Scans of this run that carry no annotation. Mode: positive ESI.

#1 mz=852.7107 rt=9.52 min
1) 283.2618 <999>
2) 852.7184 <276>
3) 184.0706 <256>
4) 284.2673 <175>
5) 87.0406 <130>
6) 849.5697 <104>
7) 850.6418 <97>
8) 850.5354 <90>
9) 133.0814 <83>
10) 849.6365 <81>
11) 89.0542 <78>
12) 575.4971 <78>
13) 235.1115 <71>
14) 291.2236 <68>
15) 121.0573 <66>
16) 541.3696 <66>
17) 233.1698 <58>
18) 807.9794 <58>
19) 241.1349 <56>
20) 561.3938 <56>
21) 349.1653 <55>
22) 191.0254 <55>
23) 340.1204 <55>
24) 537.3408 <55>
25) 142.9308 <54>
26) 711.4509 <54>
27) 327.2807 <53>
28) 218.9125 <53>
29) 307.2625 <53>
30) 650.6254 <53>
31) 848.6821 <53>
32) 276.2365 <52>
33) 167.1368 <51>
34) 151.1062 <49>
35) 261.1043 <49>
36) 141.0856 <49>

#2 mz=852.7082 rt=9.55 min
1) 283.2599 <999>
2) 184.0694 <268>
3) 852.7124 <262>
4) 284.2646 <159>
5) 183.2056 <103>
6) 337.1051 <101>
7) 850.6543 <97>
8) 117.0841 <89>
9) 142.9384 <86>
10) 163.0714 <85>
11) 849.6273 <76>
12) 309.2814 <74>
13) 576.5102 <68>
14) 111.0781 <68>
15) 113.1292 <64>
16) 175.1366 <62>
17) 848.5288 <62>
18) 263.2506 <61>
19) 289.1748 <61>
20) 134.0871 <60>
21) 276.0910 <59>
22) 341.3126 <58>
23) 264.2416 <57>
24) 557.4125 <57>
25) 217.1629 <54>
26) 297.2329 <53>
27) 402.3612 <53>
28) 259.1709 <51>
29) 312.2226 <51>
30) 338.1035 <51>
31) 193.0449 <51>
32) 850.5732 <51>
33) 297.2030 <50>
34) 495.2857 <50>
35) 509.3648 <50>
36) 831.5986 <50>

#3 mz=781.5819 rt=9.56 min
1) 184.0686 <999>
2) 175.1280 <830>
3) 233.1715 <776>
4) 781.5895 <687>
5) 117.0865 <614>
6) 157.1191 <552>
7) 337.1021 <432>
8) 389.2534 <393>
9) 447.2921 <368>
10) 407.3007 <340>
11) 465.3452 <336>
12) 349.2595 <279>
13) 291.2139 <278>
14) 505.3303 <264>
15) 159.1363 <250>
16) 425.3112 <226>
17) 186.1190 <222>
18) 523.3790 <218>
19) 195.1431 <209>
20) 737.5015 <207>
21) 331.2007 <194>
22) 367.2707 <191>
23) 309.2208 <185>
24) 563.3715 <183>
25) 115.0731 <179>
26) 779.5265 <177>
27) 299.7326 <172>
28) 779.6031 <168>
29) 559.4322 <162>
30) 338.1033 <157>
31) 273.1954 <154>
32) 502.8727 <143>
33) 779.5703 <143>
34) 360.2608 <139>
35) 621.4196 <135>
36) 616.4857 <134>

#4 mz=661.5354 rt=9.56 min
1) 661.5339 <999>
2) 379.2756 <269>
3) 659.4847 <219>
4) 267.1200 <199>
5) 380.2866 <166>
6) 658.4860 <139>
7) 337.1047 <131>
8) 363.2495 <122>
9) 587.5057 <80>
10) 173.1272 <72>
11) 319.1859 <64>
12) 133.0990 <64>
13) 89.0027 <63>
14) 529.3847 <62>
15) 301.2890 <61>
16) 254.2383 <60>
17) 145.0959 <60>
18) 184.0705 <60>
19) 658.9382 <58>
20) 317.1175 <56>
21) 172.0130 <55>
22) 462.3416 <55>
23) 382.3005 <54>
24) 618.4078 <53>
25) 322.1044 <51>
26) 451.3419 <51>
27) 333.2096 <51>
28) 449.3177 <51>
29) 601.6406 <49>
30) 183.2069 <49>
31) 320.2356 <46>
32) 567.3085 <46>
33) 251.1194 <45>
34) 211.1801 <45>
35) 215.1399 <45>
36) 361.2696 <44>

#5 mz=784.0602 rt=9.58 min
1) 175.1295 <999>
2) 233.1718 <780>
3) 184.0692 <710>
4) 291.2158 <524>
5) 117.0840 <474>
6) 389.2507 <461>
7) 447.2924 <449>
8) 215.1434 <430>
9) 157.1167 <424>
10) 563.3732 <343>
11) 244.1653 <342>
12) 784.0584 <273>
13) 425.3131 <261>
14) 737.5059 <255>
15) 505.3297 <220>
16) 781.6253 <194>
17) 331.2470 <190>
18) 331.2177 <187>
19) 621.4133 <169>
20) 186.1228 <168>
21) 302.7037 <167>
22) 465.3378 <167>
23) 137.1019 <166>
24) 273.1867 <160>
25) 781.5347 <152>
26) 367.2679 <151>
27) 407.3000 <149>
28) 197.1110 <135>
29) 782.0811 <133>
30) 679.4543 <128>
31) 561.3523 <125>
32) 467.3524 <121>
33) 303.2121 <118>
34) 159.1345 <118>
35) 115.0729 <117>
36) 523.3832 <115>

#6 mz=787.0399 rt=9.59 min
1) 787.0354 <999>
2) 175.1287 <551>
3) 215.1431 <539>
4) 505.3302 <505>
5) 117.0860 <451>
6) 233.1761 <432>
7) 447.2838 <423>
8) 184.0694 <405>
9) 563.3781 <387>
10) 302.2044 <379>
11) 784.5666 <376>
12) 389.2487 <333>
13) 679.4614 <299>
14) 564.3823 <275>
15) 244.1638 <266>
16) 331.2051 <264>
17) 622.4252 <264>
18) 157.1188 <255>
19) 784.0640 <249>
20) 186.1212 <245>
21) 291.2181 <233>
22) 621.4243 <223>
23) 99.0751 <223>
24) 337.1000 <204>
25) 785.0627 <204>
26) 292.2241 <193>
27) 371.2367 <193>
28) 445.2307 <181>
29) 429.2755 <156>
30) 506.3483 <153>
31) 302.7095 <148>
32) 619.4004 <133>
33) 783.5631 <129>
34) 176.1299 <128>
35) 776.0594 <121>
36) 680.4617 <117>

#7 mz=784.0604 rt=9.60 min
1) 175.1295 <999>
2) 233.1732 <983>
3) 117.0871 <891>
4) 291.2143 <634>
5) 186.1204 <514>
6) 157.1179 <480>
7) 215.1417 <466>
8) 447.2883 <447>
9) 273.1833 <446>
10) 563.3784 <357>
11) 115.0716 <321>
12) 505.3312 <313>
13) 621.4166 <299>
14) 157.0998 <298>
15) 389.2485 <285>
16) 781.5789 <282>
17) 244.1645 <276>
18) 407.2968 <273>
19) 784.0591 <273>
20) 425.3060 <265>
21) 679.4669 <241>
22) 349.2612 <236>
23) 184.0697 <232>
24) 204.1495 <230>
25) 99.0757 <217>
26) 465.3409 <206>
27) 270.7068 <201>
28) 159.1321 <188>
29) 737.4997 <165>
30) 331.2147 <159>
31) 782.0806 <156>
32) 558.4236 <156>
33) 500.3826 <155>
34) 448.2906 <150>
35) 197.1117 <139>
36) 302.2030 <132>

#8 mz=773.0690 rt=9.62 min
1) 184.0698 <999>
2) 337.1008 <663>
3) 175.1299 <422>
4) 117.0849 <237>
5) 769.5567 <190>
6) 349.2530 <189>
7) 233.1702 <187>
8) 338.1033 <173>
9) 456.3539 <161>
10) 770.6168 <156>
11) 770.5739 <139>
12) 621.4052 <133>
13) 447.2881 <122>
14) 563.3917 <117>
15) 350.2511 <112>
16) 157.1190 <105>
17) 250.2000 <102>
18) 167.1296 <101>
19) 262.1874 <101>
20) 429.2734 <100>
21) 459.3419 <97>
22) 455.3588 <97>
23) 771.4886 <97>
24) 385.2939 <96>
25) 195.1508 <94>
26) 303.1538 <94>
27) 339.2899 <93>
28) 457.3247 <93>
29) 769.6197 <91>
30) 187.1477 <87>
31) 501.3731 <87>
32) 407.2963 <86>
33) 291.2193 <84>
34) 557.3942 <84>
35) 235.1701 <83>
36) 320.2353 <83>

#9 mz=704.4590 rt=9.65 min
1) 365.1334 <999>
2) 315.0334 <459>
3) 297.0230 <379>
4) 366.1399 <108>
5) 427.1574 <89>
6) 561.4882 <84>
7) 225.0349 <82>
8) 316.0383 <70>
9) 371.0960 <62>
10) 313.0153 <58>
11) 163.0706 <53>
12) 295.0121 <53>
13) 333.0433 <46>
14) 337.1020 <38>
15) 298.0243 <38>
16) 651.3319 <37>
17) 184.0692 <35>
18) 248.9993 <34>
19) 562.4953 <33>
20) 223.0216 <32>
21) 314.0229 <26>
22) 353.0900 <25>
23) 338.1100 <25>
24) 299.0200 <24>
25) 701.5036 <24>
26) 123.1116 <24>
27) 269.0336 <22>
28) 221.0055 <22>
29) 334.0378 <22>
30) 369.0813 <21>

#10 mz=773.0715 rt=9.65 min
1) 184.0717 <999>
2) 175.1295 <633>
3) 337.1023 <329>
4) 770.6323 <323>
5) 233.1779 <279>
6) 117.0893 <257>
7) 459.3389 <204>
8) 771.5529 <186>
9) 186.1176 <182>
10) 425.3145 <182>
11) 157.1164 <160>
12) 115.0747 <151>
13) 769.5480 <149>
14) 191.1248 <138>
15) 769.6108 <137>
16) 407.2976 <133>
17) 291.2340 <126>
18) 365.1360 <126>
19) 215.1638 <119>
20) 175.1710 <112>
21) 771.4971 <110>
22) 360.2529 <109>
23) 465.3353 <109>
24) 338.1105 <107>
25) 621.4177 <101>
26) 155.1053 <100>
27) 450.3155 <97>
28) 116.0809 <93>
29) 159.1305 <93>
30) 404.2831 <92>
31) 183.1442 <88>
32) 447.3073 <88>
33) 607.5351 <88>
34) 769.4725 <88>
35) 311.2957 <87>
36) 467.3030 <87>

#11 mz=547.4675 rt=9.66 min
1) 337.1008 <999>
2) 338.1072 <277>
3) 547.4708 <226>
4) 221.1103 <181>
5) 233.0744 <125>
6) 283.2608 <112>
7) 483.3781 <91>
8) 427.3079 <81>
9) 269.1365 <80>
10) 159.1068 <73>
11) 265.1689 <73>
12) 236.1461 <66>
13) 266.2172 <64>
14) 235.1645 <64>
15) 243.1342 <64>
16) 81.0651 <62>
17) 122.1037 <60>
18) 320.9584 <60>
19) 237.1095 <57>
20) 507.3060 <56>
21) 149.0943 <54>
22) 207.0770 <54>
23) 320.1696 <54>
24) 236.1250 <54>
25) 305.2438 <53>
26) 341.3496 <53>
27) 365.1256 <52>
28) 255.2381 <51>
29) 179.1053 <49>
30) 317.1611 <48>
31) 140.0385 <48>
32) 417.2090 <47>
33) 277.2178 <46>
34) 312.2824 <45>
35) 487.2958 <45>
36) 339.1067 <44>

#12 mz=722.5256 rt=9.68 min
1) 175.1302 <999>
2) 233.1720 <779>
3) 157.1187 <625>
4) 117.0871 <584>
5) 447.2932 <515>
6) 291.2153 <486>
7) 505.3331 <403>
8) 337.1039 <338>
9) 115.0717 <326>
10) 679.4662 <323>
11) 563.3766 <296>
12) 621.4222 <293>
13) 349.2602 <290>
14) 186.1216 <285>
15) 541.3977 <279>
16) 159.1332 <238>
17) 389.2540 <234>
18) 283.2618 <225>
19) 720.5498 <203>
20) 244.1635 <189>
21) 599.4266 <189>
22) 438.2906 <183>
23) 302.2039 <175>
24) 166.1255 <165>
25) 177.1169 <154>
26) 407.3090 <148>
27) 564.3835 <142>
28) 425.3049 <140>
29) 206.1347 <137>
30) 467.8139 <136>
31) 720.6265 <136>
32) 137.1031 <136>
33) 467.3090 <135>
34) 273.2059 <134>
35) 176.1293 <133>
36) 234.1797 <129>

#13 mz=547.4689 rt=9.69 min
1) 337.1003 <999>
2) 547.4723 <452>
3) 338.1042 <285>
4) 233.0793 <139>
5) 447.2998 <100>
6) 283.2627 <89>
7) 173.1253 <70>
8) 136.1180 <66>
9) 207.1015 <66>
10) 149.1199 <64>
11) 217.1187 <64>
12) 319.2394 <63>
13) 394.2489 <61>
14) 165.0887 <60>
15) 282.1552 <59>
16) 163.1483 <58>
17) 201.1574 <55>
18) 217.1880 <54>
19) 151.1141 <53>
20) 139.1100 <52>
21) 187.1098 <51>
22) 221.1223 <50>
23) 239.0861 <50>
24) 193.0197 <49>
25) 290.1713 <49>
26) 261.1081 <48>
27) 355.2520 <47>
28) 545.3943 <47>
29) 142.9354 <45>
30) 265.1278 <44>
31) 337.1677 <44>
32) 347.2090 <44>
33) 308.1446 <43>
34) 210.1131 <42>
35) 102.0568 <42>
36) 311.2540 <41>

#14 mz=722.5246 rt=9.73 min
1) 233.1715 <999>
2) 337.1034 <819>
3) 175.1295 <810>
4) 117.0861 <784>
5) 291.2135 <466>
6) 505.3329 <465>
7) 447.2850 <461>
8) 621.4182 <450>
9) 157.1199 <420>
10) 563.3809 <414>
11) 389.2491 <378>
12) 679.4589 <370>
13) 115.0700 <360>
14) 283.2567 <300>
15) 680.4655 <278>
16) 204.1464 <255>
17) 215.1593 <240>
18) 99.0781 <220>
19) 235.1581 <218>
20) 331.2274 <202>
21) 496.3236 <201>
22) 108.0788 <196>
23) 564.3768 <189>
24) 599.4313 <175>
25) 101.0912 <173>
26) 407.2964 <173>
27) 234.1722 <169>
28) 302.2034 <169>
29) 159.1324 <168>
30) 176.1331 <167>
31) 149.0555 <166>
32) 506.3374 <166>
33) 206.1362 <165>
34) 231.1571 <164>
35) 215.1405 <157>
36) 253.1835 <154>

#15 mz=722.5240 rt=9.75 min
1) 233.1712 <999>
2) 175.1308 <949>
3) 117.0863 <659>
4) 337.1019 <652>
5) 115.0719 <376>
6) 505.3304 <327>
7) 157.1167 <320>
8) 447.2925 <317>
9) 563.3742 <303>
10) 186.1214 <274>
11) 679.4631 <260>
12) 291.2141 <260>
13) 496.3275 <241>
14) 215.1427 <237>
15) 273.1831 <213>
16) 720.6391 <212>
17) 389.2488 <206>
18) 244.1605 <193>
19) 349.2577 <189>
20) 622.4320 <174>
21) 99.0777 <172>
22) 283.2554 <172>
23) 365.1332 <170>
24) 425.3100 <168>
25) 234.1788 <167>
26) 621.4181 <161>
27) 331.2202 <160>
28) 176.1344 <152>
29) 407.3069 <136>
30) 173.1164 <132>
31) 541.3904 <130>
32) 599.4286 <130>
33) 525.3505 <128>
34) 719.5745 <128>
35) 564.3895 <127>
36) 720.4877 <114>

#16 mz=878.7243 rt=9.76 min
1) 309.2780 <999>
2) 878.7224 <377>
3) 310.2819 <269>
4) 184.0697 <157>
5) 337.1022 <147>
6) 876.5982 <92>
7) 133.0844 <68>
8) 338.1090 <63>
9) 322.9026 <60>
10) 235.1955 <60>
11) 175.1257 <58>
12) 337.2971 <57>
13) 281.2029 <56>
14) 863.6315 <50>
15) 265.1628 <49>
16) 295.1510 <48>
17) 305.2597 <47>
18) 491.3703 <47>
19) 117.0836 <46>
20) 625.8848 <43>
21) 177.0821 <43>
22) 177.1181 <42>
23) 311.2901 <40>
24) 876.4581 <40>
25) 177.1001 <40>
26) 131.0544 <39>
27) 209.1464 <39>
28) 236.0309 <39>
29) 320.2278 <39>
30) 678.6133 <39>
31) 502.3966 <39>
32) 699.4562 <38>
33) 612.4132 <38>
34) 109.0958 <37>
35) 127.1064 <37>
36) 186.1217 <37>

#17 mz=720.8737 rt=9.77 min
1) 175.1289 <999>
2) 505.3370 <600>
3) 117.0874 <555>
4) 283.2618 <528>
5) 291.2095 <470>
6) 233.1723 <461>
7) 447.2988 <324>
8) 621.4231 <317>
9) 157.1168 <304>
10) 108.0811 <288>
11) 389.2483 <254>
12) 679.4661 <239>
13) 273.1813 <217>
14) 541.3917 <207>
15) 425.3113 <205>
16) 337.1058 <190>
17) 563.3821 <189>
18) 186.1180 <186>
19) 717.5488 <183>
20) 99.0758 <168>
21) 438.2897 <164>
22) 448.2917 <161>
23) 657.4719 <153>
24) 215.1585 <152>
25) 349.2541 <151>
26) 438.7881 <151>
27) 718.5095 <151>
28) 302.2025 <142>
29) 409.2596 <142>
30) 407.2972 <141>
31) 426.3119 <136>
32) 467.8107 <133>
33) 176.1342 <130>
34) 251.1834 <128>
35) 309.2239 <118>
36) 506.3358 <117>

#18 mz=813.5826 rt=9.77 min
1) 175.1304 <999>
2) 157.1189 <646>
3) 233.1705 <607>
4) 365.1306 <418>
5) 117.0856 <366>
6) 291.2137 <357>
7) 215.1444 <306>
8) 186.1206 <287>
9) 809.6902 <283>
10) 465.3357 <270>
11) 244.1638 <260>
12) 810.6052 <255>
13) 561.3738 <249>
14) 389.2512 <235>
15) 811.1047 <235>
16) 270.7067 <234>
17) 563.3832 <230>
18) 680.4556 <223>
19) 115.0721 <221>
20) 309.2299 <213>
21) 679.4593 <209>
22) 283.2620 <208>
23) 811.5925 <200>
24) 429.2762 <199>
25) 811.6925 <197>
26) 176.1379 <195>
27) 500.3789 <191>
28) 619.3972 <189>
29) 255.1588 <187>
30) 617.4588 <183>
31) 302.7077 <182>
32) 621.4058 <173>
33) 235.1609 <168>
34) 505.3258 <162>
35) 810.7159 <160>
36) 447.3010 <157>

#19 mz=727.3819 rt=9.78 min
1) 337.1024 <999>
2) 725.4935 <231>
3) 338.1056 <157>
4) 725.8284 <155>
5) 725.5928 <93>
6) 438.2890 <75>
7) 409.2656 <56>
8) 371.2388 <55>
9) 563.3785 <53>
10) 582.8809 <52>
11) 233.1705 <49>
12) 438.7889 <44>
13) 526.3548 <42>
14) 177.1080 <42>
15) 415.3066 <39>
16) 525.3461 <39>
17) 351.2207 <37>
18) 409.7723 <35>
19) 387.2428 <35>
20) 554.8647 <35>
21) 365.1320 <34>
22) 585.4976 <34>
23) 217.1038 <34>
24) 117.0848 <34>
25) 301.2825 <33>
26) 447.2898 <33>
27) 496.3208 <33>
28) 679.4620 <33>
29) 448.2920 <32>
30) 366.1377 <31>
31) 611.9142 <31>
32) 322.2059 <31>
33) 483.3749 <30>
34) 227.1785 <30>
35) 331.2108 <29>
36) 724.3850 <28>

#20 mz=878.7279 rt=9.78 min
1) 309.2751 <999>
2) 878.7204 <283>
3) 310.2782 <119>
4) 184.0677 <103>
5) 441.3530 <76>
6) 177.1056 <70>
7) 311.2899 <50>
8) 598.4238 <45>
9) 875.6422 <42>
10) 563.3987 <42>
11) 876.6057 <40>
12) 161.1279 <38>
13) 175.1347 <37>
14) 513.3935 <37>
15) 489.3559 <35>
16) 334.6696 <34>
17) 183.2060 <34>
18) 594.2393 <34>
19) 265.2410 <34>
20) 627.7894 <34>
21) 721.9273 <33>
22) 875.7166 <33>
23) 372.2264 <32>
24) 133.0835 <31>
25) 521.6110 <31>
26) 371.2207 <31>
27) 235.1016 <31>
28) 319.2268 <31>
29) 265.2140 <30>
30) 427.7897 <29>
31) 349.2757 <28>
32) 531.3283 <28>
33) 216.9186 <28>
34) 493.8476 <28>
35) 249.1824 <28>
36) 467.3189 <28>

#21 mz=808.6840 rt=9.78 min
1) 184.0704 <999>
2) 283.2610 <660>
3) 284.2640 <231>
4) 175.1310 <192>
5) 117.0869 <162>
6) 233.1739 <159>
7) 808.6729 <119>
8) 291.2116 <100>
9) 491.3609 <95>
10) 185.0748 <82>
11) 337.1016 <79>
12) 806.5730 <74>
13) 309.2794 <71>
14) 679.4554 <68>
15) 407.2987 <67>
16) 157.1154 <65>
17) 204.1444 <64>
18) 563.3738 <63>
19) 115.0714 <61>
20) 186.0758 <61>
21) 497.3704 <56>
22) 86.0901 <47>
23) 558.4147 <47>
24) 806.6226 <42>
25) 607.4684 <41>
26) 505.3388 <41>
27) 483.3534 <40>
28) 99.0778 <39>
29) 621.4180 <39>
30) 165.0928 <39>
31) 199.1262 <38>
32) 365.1243 <37>
33) 331.2021 <36>
34) 309.2312 <36>
35) 249.1669 <36>
36) 255.1495 <35>

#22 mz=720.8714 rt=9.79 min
1) 233.1712 <999>
2) 175.1308 <827>
3) 117.0853 <710>
4) 389.2459 <583>
5) 283.2607 <566>
6) 115.0706 <565>
7) 157.1198 <531>
8) 621.4114 <505>
9) 291.2152 <495>
10) 447.2911 <468>
11) 505.3340 <441>
12) 679.4545 <334>
13) 186.1225 <329>
14) 215.1411 <311>
15) 563.3749 <299>
16) 367.2688 <237>
17) 331.2139 <216>
18) 215.1614 <205>
19) 349.2577 <198>
20) 407.2965 <190>
21) 622.4202 <186>
22) 176.1331 <179>
23) 361.2676 <177>
24) 425.3093 <166>
25) 380.2490 <155>
26) 284.2641 <154>
27) 337.1017 <153>
28) 251.1810 <150>
29) 409.2628 <140>
30) 503.3155 <124>
31) 204.1560 <123>
32) 305.8678 <122>
33) 244.1654 <120>
34) 599.4454 <119>
35) 500.3806 <118>
36) 565.3831 <117>

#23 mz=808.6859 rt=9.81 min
1) 283.2604 <999>
2) 184.0701 <960>
3) 175.1296 <328>
4) 233.1709 <321>
5) 117.0868 <302>
6) 808.6873 <232>
7) 157.1199 <213>
8) 284.2642 <182>
9) 563.3745 <157>
10) 291.2172 <149>
11) 621.4109 <109>
12) 425.3027 <99>
13) 483.3536 <95>
14) 215.1589 <93>
15) 115.0760 <91>
16) 367.2675 <84>
17) 447.3050 <76>
18) 407.3014 <75>
19) 349.2596 <73>
20) 389.2424 <72>
21) 173.1163 <69>
22) 806.5457 <68>
23) 465.3398 <67>
24) 309.2267 <63>
25) 337.1044 <62>
26) 221.1378 <61>
27) 133.0841 <59>
28) 491.3694 <57>
29) 366.1399 <55>
30) 679.4537 <52>
31) 176.1304 <51>
32) 500.3753 <51>
33) 805.5491 <50>
34) 251.1836 <49>
35) 350.2577 <47>
36) 732.5283 <47>

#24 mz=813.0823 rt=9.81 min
1) 175.1303 <999>
2) 233.1719 <893>
3) 117.0866 <819>
4) 215.1426 <515>
5) 447.2912 <510>
6) 505.3345 <475>
7) 291.2136 <423>
8) 244.1608 <417>
9) 157.1178 <396>
10) 813.0825 <394>
11) 186.1202 <386>
12) 563.3777 <375>
13) 407.2988 <329>
14) 115.0725 <297>
15) 99.0749 <278>
16) 331.2292 <248>
17) 389.2498 <248>
18) 621.4120 <232>
19) 273.1839 <220>
20) 262.1920 <214>
21) 367.2694 <214>
22) 809.6909 <205>
23) 811.0964 <203>
24) 810.6033 <198>
25) 206.1369 <198>
26) 795.5488 <182>
27) 159.1343 <172>
28) 809.5680 <170>
29) 349.2509 <168>
30) 234.1744 <159>
31) 679.4621 <158>
32) 619.3996 <156>
33) 561.3578 <154>
34) 811.5380 <154>
35) 737.4979 <154>
36) 465.3437 <152>

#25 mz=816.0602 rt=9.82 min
1) 816.0608 <999>
2) 813.5810 <630>
3) 175.1297 <366>
4) 233.1716 <320>
5) 737.5000 <316>
6) 563.3784 <305>
7) 157.1191 <304>
8) 813.6306 <292>
9) 215.1430 <274>
10) 679.4594 <266>
11) 244.1645 <266>
12) 505.3324 <250>
13) 814.0841 <234>
14) 813.0791 <226>
15) 331.2217 <223>
16) 186.1207 <209>
17) 447.2898 <202>
18) 621.4172 <202>
19) 117.0870 <187>
20) 291.2150 <185>
21) 389.2492 <176>
22) 273.1879 <154>
23) 795.5378 <143>
24) 506.3340 <138>
25) 302.2087 <128>
26) 564.3810 <126>
27) 814.5520 <122>
28) 680.4731 <120>
29) 184.0683 <119>
30) 561.3655 <111>
31) 255.1530 <103>
32) 197.1108 <102>
33) 796.5560 <101>
34) 115.0729 <93>
35) 429.2766 <91>
36) 448.2892 <88>

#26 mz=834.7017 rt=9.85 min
1) 309.2769 <999>
2) 337.1022 <871>
3) 519.4313 <291>
4) 310.2793 <284>
5) 133.0811 <164>
6) 491.3683 <154>
7) 549.4323 <143>
8) 832.5892 <134>
9) 831.6238 <115>
10) 697.4918 <113>
11) 338.1030 <107>
12) 184.0690 <105>
13) 233.1757 <105>
14) 175.1231 <103>
15) 163.1068 <95>
16) 520.4476 <95>
17) 117.0878 <91>
18) 831.5414 <90>
19) 367.2668 <88>
20) 151.1086 <88>
21) 831.6825 <79>
22) 291.2072 <77>
23) 489.3703 <77>
24) 776.6006 <77>
25) 157.1170 <74>
26) 349.2526 <74>
27) 679.4552 <74>
28) 505.3262 <72>
29) 435.2280 <70>
30) 262.1466 <68>
31) 517.3731 <68>
32) 325.2673 <65>
33) 99.0775 <64>
34) 97.0940 <63>
35) 309.3669 <63>
36) 563.3836 <62>

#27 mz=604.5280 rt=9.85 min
1) 365.1337 <999>
2) 366.1398 <330>
3) 157.1150 <246>
4) 265.2500 <233>
5) 95.0811 <224>
6) 312.2961 <220>
7) 133.0983 <213>
8) 283.2640 <188>
9) 347.2526 <185>
10) 195.0922 <182>
11) 135.1129 <180>
12) 325.2091 <174>
13) 153.1245 <153>
14) 123.1135 <148>
15) 247.2438 <146>
16) 263.2330 <143>
17) 151.1763 <130>
18) 348.2594 <130>
19) 337.1035 <120>
20) 602.5112 <113>
21) 261.1073 <112>
22) 240.1850 <108>
23) 602.9239 <107>
24) 293.2177 <106>
25) 182.1963 <105>
26) 293.1461 <104>
27) 349.2678 <103>
28) 268.2085 <102>
29) 297.2861 <99>
30) 366.2338 <99>
31) 499.2498 <99>
32) 109.0932 <98>
33) 158.0955 <98>
34) 219.2084 <98>
35) 288.2408 <97>
36) 319.1825 <97>

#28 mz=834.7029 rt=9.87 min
1) 309.2757 <999>
2) 337.1042 <365>
3) 310.2823 <184>
4) 338.1085 <167>
5) 834.6956 <159>
6) 519.4311 <140>
7) 133.0842 <76>
8) 233.1711 <74>
9) 177.1046 <66>
10) 520.4460 <60>
11) 175.0976 <54>
12) 315.2827 <53>
13) 595.8909 <51>
14) 293.1389 <50>
15) 832.5930 <50>
16) 832.6832 <49>
17) 115.0699 <47>
18) 139.1069 <46>
19) 517.3878 <45>
20) 159.1372 <44>
21) 831.5523 <44>
22) 320.1122 <44>
23) 353.3001 <43>
24) 317.2605 <42>
25) 215.1586 <41>
26) 187.1216 <40>
27) 209.1476 <39>
28) 233.2290 <38>
29) 309.2197 <38>
30) 250.1148 <38>
31) 91.0415 <38>
32) 832.5185 <38>
33) 99.0399 <37>
34) 291.2117 <37>
35) 491.3580 <37>
36) 261.1043 <36>

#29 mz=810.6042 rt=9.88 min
1) 175.1299 <999>
2) 233.1717 <939>
3) 117.0869 <651>
4) 186.1204 <533>
5) 291.2135 <499>
6) 808.6845 <472>
7) 157.1189 <450>
8) 283.2609 <396>
9) 563.3762 <325>
10) 215.1417 <320>
11) 505.3330 <303>
12) 115.0712 <294>
13) 810.6045 <281>
14) 244.1637 <275>
15) 389.2514 <269>
16) 621.4170 <238>
17) 407.3014 <232>
18) 447.2909 <230>
19) 679.4590 <212>
20) 204.1516 <183>
21) 737.5008 <176>
22) 349.2579 <173>
23) 273.1848 <170>
24) 425.3089 <167>
25) 99.0747 <159>
26) 184.0679 <153>
27) 616.4589 <153>
28) 302.2031 <140>
29) 674.5046 <138>
30) 331.2141 <138>
31) 465.3349 <138>
32) 523.3834 <137>
33) 328.7458 <131>
34) 270.7092 <128>
35) 309.2264 <126>
36) 367.2643 <125>

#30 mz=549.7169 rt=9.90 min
1) 337.1027 <999>
2) 338.1062 <255>
3) 547.4669 <196>
4) 390.2532 <143>
5) 389.2484 <141>
6) 447.2928 <140>
7) 233.0760 <127>
8) 117.0877 <113>
9) 365.1282 <100>
10) 409.7838 <91>
11) 291.2177 <86>
12) 175.1291 <85>
13) 142.9360 <83>
14) 313.1852 <75>
15) 503.3122 <75>
16) 547.3607 <74>
17) 371.2390 <72>
18) 505.3564 <69>
19) 261.1211 <60>
20) 223.1082 <59>
21) 269.2481 <58>
22) 215.1302 <58>
23) 340.2418 <58>
24) 351.7242 <57>
25) 159.1149 <57>
26) 523.3810 <56>
27) 100.0651 <54>
28) 263.2250 <53>
29) 187.1221 <53>
30) 339.1010 <52>
31) 274.1116 <51>
32) 284.2679 <51>
33) 139.0427 <50>
34) 312.2526 <50>
35) 380.2603 <49>
36) 291.1534 <49>

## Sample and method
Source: Homo sapiens
Acquired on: maXis
Study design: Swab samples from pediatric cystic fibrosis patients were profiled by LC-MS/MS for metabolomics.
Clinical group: pediatric cystic fibrosis
Method: maXis LC-MS/MS
Project: Pediatric CF samples
